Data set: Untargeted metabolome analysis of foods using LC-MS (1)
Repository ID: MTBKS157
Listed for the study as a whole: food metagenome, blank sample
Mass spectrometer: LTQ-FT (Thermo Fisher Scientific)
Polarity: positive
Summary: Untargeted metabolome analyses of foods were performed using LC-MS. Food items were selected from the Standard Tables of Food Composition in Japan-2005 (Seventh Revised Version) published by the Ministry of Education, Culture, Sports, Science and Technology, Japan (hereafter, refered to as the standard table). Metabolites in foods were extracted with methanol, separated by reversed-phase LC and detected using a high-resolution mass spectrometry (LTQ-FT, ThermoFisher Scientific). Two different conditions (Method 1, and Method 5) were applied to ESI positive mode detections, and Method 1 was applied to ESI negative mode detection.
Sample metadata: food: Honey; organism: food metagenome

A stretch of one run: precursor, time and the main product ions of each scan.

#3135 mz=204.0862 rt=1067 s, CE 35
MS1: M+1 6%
83.9712 3 / 95.9762 13 / 114.0006 50 / 125.9489 23 / 137.9322 22 / 143.9572 9 / 145.0057 3 / 150.0119 6 / 155.9993 18 / 167.9351 100 / 186.0406 42

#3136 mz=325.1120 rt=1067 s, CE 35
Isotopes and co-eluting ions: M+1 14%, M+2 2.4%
146.9287 6 / 162.8140 6 / 165.0017 7 / 200.8260 4 / 218.9921 3 / 236.8771 4 / 251.0317 8 / 253.1793 6 / 255.0823 8 / 258.7344 8 / 260.7795 18 / 271.1074 5 / 272.9276 24 / 288.8419 16 / 290.3113 17 / 290.9778 100 / 299.0292 6 / 309.1201 34

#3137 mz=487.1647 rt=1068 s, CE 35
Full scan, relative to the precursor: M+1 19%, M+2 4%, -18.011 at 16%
162.9018 5 / 272.1302 10 / 289.0370 13 / 289.9791 12 / 307.2500 9 / 308.1815 8 / 324.8670 61 / 325.8593 100 / 362.3011 8 / 375.8877 10 / 380.0735 5 / 382.3763 8 / 384.0102 5 / 397.8693 10 / 425.4206 7 / 451.9291 20 / 469.6621 19 / 470.2740 20

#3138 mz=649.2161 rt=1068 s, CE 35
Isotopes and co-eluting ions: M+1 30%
290.0210 27 / 325.3160 49 / 326.0090 77 / 437.1869 29 / 486.9373 88 / 614.4534 25 / 632.1555 100 / 633.6428 89

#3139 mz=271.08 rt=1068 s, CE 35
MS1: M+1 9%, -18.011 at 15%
98.9939 7 / 127.0084 18 / 145.0263 8 / 162.9901 6 / 179.1671 6 / 180.9430 13 / 183.0261 6 / 189.0852 8 / 193.0292 17 / 205.0078 13 / 206.9654 14 / 211.0350 14 / 223.0085 13 / 225.0583 17 / 235.1105 29 / 241.1484 22 / 243.1010 10 / 253.1116 100

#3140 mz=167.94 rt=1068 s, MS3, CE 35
97.9037 4 / 109.9468 100 / 122.0640 5 / 125.1898 3 / 125.9867 57 / 126.9683 10 / 137.8834 18 / 139.9651 6 / 149.9117 40

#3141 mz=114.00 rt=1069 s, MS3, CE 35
95.8550 100

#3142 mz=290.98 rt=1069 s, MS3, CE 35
96.9859 44 / 145.8669 27 / 169.1731 28 / 190.3412 18 / 194.8896 13 / 227.1824 16 / 252.7140 53 / 255.2784 39 / 260.8886 25 / 273.2128 100

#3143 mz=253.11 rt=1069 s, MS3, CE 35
123.1234 4 / 133.0808 5 / 135.0516 3 / 137.1421 5 / 146.8826 3 / 153.1477 4 / 159.0162 5 / 165.0116 7 / 175.1251 15 / 177.3221 3 / 188.9949 6 / 190.9923 7 / 192.8618 18 / 207.0056 16 / 222.9250 14 / 225.1932 19 / 235.1265 100

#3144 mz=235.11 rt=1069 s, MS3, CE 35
121.0893 16 / 122.8789 19 / 124.8961 8 / 161.2030 30 / 163.1792 28 / 165.1601 22 / 167.4371 36 / 177.0880 13 / 188.9675 29 / 205.3025 26 / 207.0730 100 / 217.2100 62

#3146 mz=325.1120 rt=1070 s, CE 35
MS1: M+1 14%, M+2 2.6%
144.9498 14 / 162.9812 29 / 163.8943 5 / 165.0054 9 / 181.1161 5 / 233.0461 22 / 239.0407 4 / 243.0602 4 / 254.7834 9 / 258.9975 6 / 262.8888 8 / 272.9677 31 / 279.0865 19 / 288.7265 12 / 290.3219 61 / 291.0638 100 / 299.1397 11 / 309.0784 50

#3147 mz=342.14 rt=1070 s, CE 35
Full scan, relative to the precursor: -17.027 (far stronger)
162.9619 7 / 271.0604 9 / 288.2549 5 / 288.9092 37 / 307.1147 4 / 324.8887 100
